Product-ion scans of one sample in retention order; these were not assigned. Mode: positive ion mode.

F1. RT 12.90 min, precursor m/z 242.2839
242.2872:100 188.9942:10 200.1273:8 188.0165:8 160.0912:7 186.0952:7 126.9677:6 150.1332:6 200.0558:6 97.1044:6 210.0672:6 203.8893:5 162.9058:5

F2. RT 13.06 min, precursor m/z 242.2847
242.2876:100 84.0892:12 141.9815:11 175.0058:11 135.0914:9 85.1013:9 90.9787:9 139.0268:9 192.8672:9 135.9893:8 107.9650:8 155.0923:8 128.0637:7 200.0390:7

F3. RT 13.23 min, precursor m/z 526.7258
190.9016:100 226.9568:22 148.0595:13 523.5974:13 184.8905:12 232.8900:12 301.0591:12 304.8272:12 264.8207:11 294.9402:11 107.9692:11 208.8904:11 208.9129:10 209.9202:10

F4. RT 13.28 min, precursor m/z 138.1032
138.1048:100 116.9739:14 123.0793:10 80.9504:9 97.0736:8 110.0676:8 115.9570:8 117.9768:5

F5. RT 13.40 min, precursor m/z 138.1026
138.1044:100 116.9734:10 98.0736:5

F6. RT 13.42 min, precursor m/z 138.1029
138.1041:100 116.9717:14 115.9687:11 122.0917:7 120.0805:7 118.9648:7 123.0548:6 109.0761:6 110.0780:5 95.0621:5 96.0744:5 126.9559:4

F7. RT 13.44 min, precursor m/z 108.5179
108.0803:100 107.9673:47 108.5173:41 108.9458:24

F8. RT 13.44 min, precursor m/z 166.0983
166.0991:100 124.0863:35 125.0775:25 81.0426:18 148.0855:17 126.0817:14 143.9834:10 149.0681:9 137.1060:8 122.0845:6 149.0937:6 82.9447:5 150.0697:5 146.9530:4

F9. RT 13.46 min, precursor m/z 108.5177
99.5115:100 108.5199:100

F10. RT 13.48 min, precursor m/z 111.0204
106.0157:100 97.0086:79 109.0194:42 88.0056:40 107.0119:31 111.0240:24 100.0140:21 101.0111:19 98.0120:12 83.0548:5 89.0017:5 98.9601:5 106.8801:5 109.0743:5

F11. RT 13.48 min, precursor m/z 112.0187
97.0101:100 106.0148:66 98.0070:57 107.0122:34 109.0171:25 89.0028:21 88.0038:17 79.0013:14 79.9973:13 101.0144:9 112.0181:7 99.0049:7 84.0201:6 110.0147:3

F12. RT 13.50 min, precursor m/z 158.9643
90.9770:100 117.9607:11 132.0030:11 136.9844:8

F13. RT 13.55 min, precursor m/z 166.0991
166.1000:100 124.0862:36 125.0763:29 148.0868:21 124.8816:13 123.0899:13 99.9607:12 84.0746:12 109.0788:11 126.0849:11 107.0599:10 136.0973:8 126.0546:7 149.0762:7

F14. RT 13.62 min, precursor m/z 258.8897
90.9771:100 217.0522:28 257.1302:28 227.0687:25 229.0439:25 240.0867:23 217.1259:22 190.9107:20 244.1917:16 201.0389:16 92.0259:15 161.1031:14 91.9785:14 213.0579:14

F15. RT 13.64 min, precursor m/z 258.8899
90.9769:100 229.0459:49 227.0685:42 189.0561:41 227.1465:28 212.0833:27 145.0652:23 155.9739:20 205.0593:18 116.9723:17 217.0365:17 217.0853:17 251.9023:17 226.0601:16

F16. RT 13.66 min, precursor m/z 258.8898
90.9762:100 243.0665:48 257.1277:27 217.1321:25 229.0449:21 190.8991:19 216.0283:19 231.0979:18 193.0641:16 228.8896:14 242.1131:13 145.0286:13 217.0428:13 150.0685:12

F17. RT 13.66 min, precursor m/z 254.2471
254.2504:100 212.2359:26 184.8901:13 235.2034:10 201.1035:9 196.2026:9 174.0512:9 211.9416:9 212.1762:9 82.9455:8 169.0946:8 90.9718:7

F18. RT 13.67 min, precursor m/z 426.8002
424.4489:100 90.9764:48 258.8813:21 226.9471:21 312.8393:15 184.8883:14 424.3899:14 190.8962:13 162.9747:10 91.9774:10 211.0273:10 242.8440:10 393.3371:10 424.3355:8

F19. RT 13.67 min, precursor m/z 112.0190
97.0113:100 106.0144:87 109.0182:43 98.0072:38 107.0140:28 101.0134:24 100.0131:23 104.8483:14 112.0172:12 102.0118:11 88.0066:10 89.0063:8 107.8641:8 104.9519:8

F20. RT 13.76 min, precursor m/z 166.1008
166.0993:100 124.0861:64 125.0726:27 148.0858:17 80.9476:15 107.0644:15 125.0168:11 106.0674:10 82.9430:10 117.9561:10 107.9656:10 82.0623:9 122.0807:8 136.9702:8

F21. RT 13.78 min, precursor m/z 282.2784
240.2728:100 216.9217:96 242.2817:88 251.0844:84 97.0966:66 146.9967:58 142.1209:56 125.1310:54 261.8978:50 263.1336:50 226.0644:48 238.9272:44 280.2591:44 210.8855:42

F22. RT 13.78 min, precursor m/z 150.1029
150.0998:100 80.9508:25 122.0831:14 121.0644:13 90.9769:11 126.0713:11 82.9452:10 110.0607:10 133.0766:8 109.0759:6 123.0907:6

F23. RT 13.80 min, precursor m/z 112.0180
97.0104:100 106.0170:83 98.0072:65 109.0199:60 88.0043:42 100.0146:37 89.0015:33 107.0135:24 78.9995:19 101.0126:16 110.0688:8 110.0174:7 100.0961:6

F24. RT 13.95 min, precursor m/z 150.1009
150.1034:100 80.9473:32 107.1153:13 83.0498:12 82.0474:11 82.9416:10 124.0825:9 133.0739:9 110.0696:8 108.0464:7

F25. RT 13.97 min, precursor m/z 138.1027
138.1005:100 110.0767:11 111.0956:10 122.0717:10 93.0423:9 116.9683:9 99.0690:7 120.0597:7

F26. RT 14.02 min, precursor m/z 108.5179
97.9456:100

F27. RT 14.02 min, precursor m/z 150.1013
80.9476:100 132.0528:31 124.0874:25 109.0791:22 134.0799:21 123.9685:18 133.0810:17 141.9848:17 91.0513:15 110.0717:10

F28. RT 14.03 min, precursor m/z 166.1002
166.0983:100 124.0863:48 125.0828:17 148.0873:14 84.0468:10 82.9407:7 80.9503:7 137.1072:7 138.1021:6 147.0927:6 139.0577:6 149.0897:6 108.0777:5 149.1132:4

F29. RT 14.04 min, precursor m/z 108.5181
108.5163:100 98.9520:25

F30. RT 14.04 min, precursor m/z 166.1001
166.1010:100 124.0855:46 125.0833:23 148.0873:16 83.0596:12 82.9442:10 149.0853:8 126.0683:7 126.0995:6 123.0503:5

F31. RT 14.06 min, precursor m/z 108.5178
106.0220:100

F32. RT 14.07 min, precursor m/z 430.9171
226.9521:100 90.9766:36 429.3203:15 389.4277:11 107.9646:11 260.8665:11 354.1348:11 428.2208:11 429.2517:10 184.8878:10 158.9540:9 208.9825:9 197.0059:9 428.2984:9

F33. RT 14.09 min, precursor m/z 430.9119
226.9509:100 158.9632:34 90.9775:32 428.3470:13 294.9377:13 428.5005:12 388.9913:10 194.9626:8 428.9967:8 265.9525:7 405.9666:7 175.0990:7 303.0646:7 365.0929:7

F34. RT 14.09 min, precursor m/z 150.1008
150.1006:100 80.9475:24 82.9454:20 110.0795:11 107.0775:9 106.0905:8 135.0585:8 116.9785:8 123.0928:7 124.0855:7 147.0905:7 82.9320:6

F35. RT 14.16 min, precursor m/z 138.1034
138.1041:100 95.0600:9 96.0577:6 80.9469:4

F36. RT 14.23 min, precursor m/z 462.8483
226.9515:100 158.9638:51 90.9778:25 303.0913:11 191.0319:11 442.9520:11 461.3206:11 280.0148:9 375.1641:9 213.0368:9 396.9686:8 241.9054:8 250.9722:8 382.7773:8

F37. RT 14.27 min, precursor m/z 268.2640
268.2660:100 226.2543:37 132.9882:17 227.1079:16 97.1038:13 139.1504:12 142.1537:12 185.0998:12 222.1255:10 228.0428:10 184.9809:10 149.0789:9 230.1252:9 135.0000:8

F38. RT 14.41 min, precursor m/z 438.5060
438.5045:100 226.9514:4 411.7510:3 389.1759:3 140.0708:3 338.3757:3 353.0645:3 87.0430:2 254.9364:2 215.2314:2 342.0438:2 422.1413:2 135.0007:2 234.9992:2

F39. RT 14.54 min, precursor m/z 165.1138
165.1153:100 125.0783:34 124.0877:30 119.9714:19 131.8691:13 149.0827:13 126.1010:9 118.9701:7 150.9565:6 137.1089:6 80.9470:5 148.0902:4 83.0582:4

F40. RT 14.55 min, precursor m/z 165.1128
165.1115:100 124.0874:33 147.0915:21 123.0693:21 83.0622:20 125.0834:11 148.0737:11 124.0699:10 125.1103:10 140.9929:10 150.1038:9 136.0840:9 150.0667:7 119.9729:5

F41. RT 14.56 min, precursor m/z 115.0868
115.0870:100 100.0065:14 104.9499:10

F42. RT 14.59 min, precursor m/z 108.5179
79.0009:100 97.0090:88 106.0142:80 98.9453:67

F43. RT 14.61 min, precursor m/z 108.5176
106.5159:100 99.3512:39

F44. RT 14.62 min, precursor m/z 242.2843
242.2867:100 107.9686:4 126.1333:4 185.0630:4 203.9981:4 135.9911:3 172.0498:3 201.0521:3 202.1342:3 136.9340:3 189.0594:3 199.2216:3 184.0912:3 158.9653:3

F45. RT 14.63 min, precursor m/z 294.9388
226.9520:100 254.2853:64 90.9769:44 83.0851:35 158.9653:34 271.9019:29 140.1552:22 212.1451:17 293.1377:17 97.0983:16 237.2514:16 171.1013:15 227.2865:14 264.1258:12

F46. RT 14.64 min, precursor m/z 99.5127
97.0099:100 88.0047:24 98.0094:23 97.0338:10 89.0021:8 87.9885:6 89.9488:6 83.0823:5 93.9477:3

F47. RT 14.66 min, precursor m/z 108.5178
98.0133:100 97.0091:29 96.0096:25 87.0023:24 107.0165:24 106.0158:18 95.0139:8 101.0117:8 77.9981:8 99.0135:6 100.1017:6 88.0055:5 99.9445:5 104.0170:5

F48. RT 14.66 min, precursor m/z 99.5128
97.0100:100 88.0043:27 98.0083:17 89.0025:4 87.0049:3 78.9992:3 92.9497:2 87.8903:2 74.9367:2 97.1254:2 79.9969:2 94.9471:2

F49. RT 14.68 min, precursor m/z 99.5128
97.0101:100 88.0045:27 87.0045:12 98.0071:9 96.0106:4 89.9522:3 96.9040:2 74.9248:2 89.0010:2 97.9772:2 74.9362:2

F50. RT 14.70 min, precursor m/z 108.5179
87.0050:100 96.0108:70 98.0140:32 107.0176:10 95.0354:9 99.9440:8 88.0060:8 86.0077:8 99.0118:8 97.0098:7 77.9981:7 106.0123:7 85.0088:7 82.9937:6

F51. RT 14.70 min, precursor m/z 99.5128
97.0098:100 88.0054:35 96.0096:34 87.0058:23 98.0089:11 89.0025:7 78.9986:5 88.0642:5 76.9361:5 90.9450:4 92.9471:4 88.9863:4

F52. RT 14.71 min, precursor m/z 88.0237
86.5063:100 86.4456:69 86.0057:64

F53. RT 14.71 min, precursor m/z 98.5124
87.0037:100 96.0090:95 97.0107:28 96.9945:7 74.9372:6 95.0164:6 89.9525:4 82.9971:3 88.0047:3 89.0024:2 91.0073:2

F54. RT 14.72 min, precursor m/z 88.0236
86.0069:100 83.5245:31 77.9996:27

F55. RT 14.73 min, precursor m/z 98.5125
96.0097:100 87.0050:96 95.0125:18 90.9463:10 90.0162:5 86.0131:4 88.0042:4 78.0019:4 88.0920:3 89.0099:2 83.0009:2

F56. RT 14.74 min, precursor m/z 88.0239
86.0046:100

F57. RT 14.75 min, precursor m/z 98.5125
96.0097:100 87.0043:96 86.0077:10 90.9473:10 97.0106:9 95.0121:7 96.1051:3 82.9964:2 90.0498:2 88.1191:2 89.9533:2 92.9458:2

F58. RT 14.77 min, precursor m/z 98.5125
87.0048:100 96.0095:87 86.0062:11 77.9989:6 97.0099:5 95.0129:4 82.9981:3 90.9482:2 96.0689:2 79.0197:2 88.0065:1

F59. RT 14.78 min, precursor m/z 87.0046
86.0071:100 87.0057:12

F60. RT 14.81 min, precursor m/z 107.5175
95.0124:100 86.0077:87 87.0044:41 97.0097:26 77.9832:20 104.0064:20 76.9998:18 96.0120:16 88.9520:14 98.0049:9 100.9429:8 80.0495:7 90.9327:7

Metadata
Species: Citrus sinensis
Mass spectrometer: maXis 4G
Preparation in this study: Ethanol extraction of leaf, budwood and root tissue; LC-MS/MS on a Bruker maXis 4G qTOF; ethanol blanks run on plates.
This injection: extract: ethanol; strain: Valencia scion; health: Sick; setting: orchard grove; genotype: rootstock Swingle; disease rating: 4.5; material: Roots
Data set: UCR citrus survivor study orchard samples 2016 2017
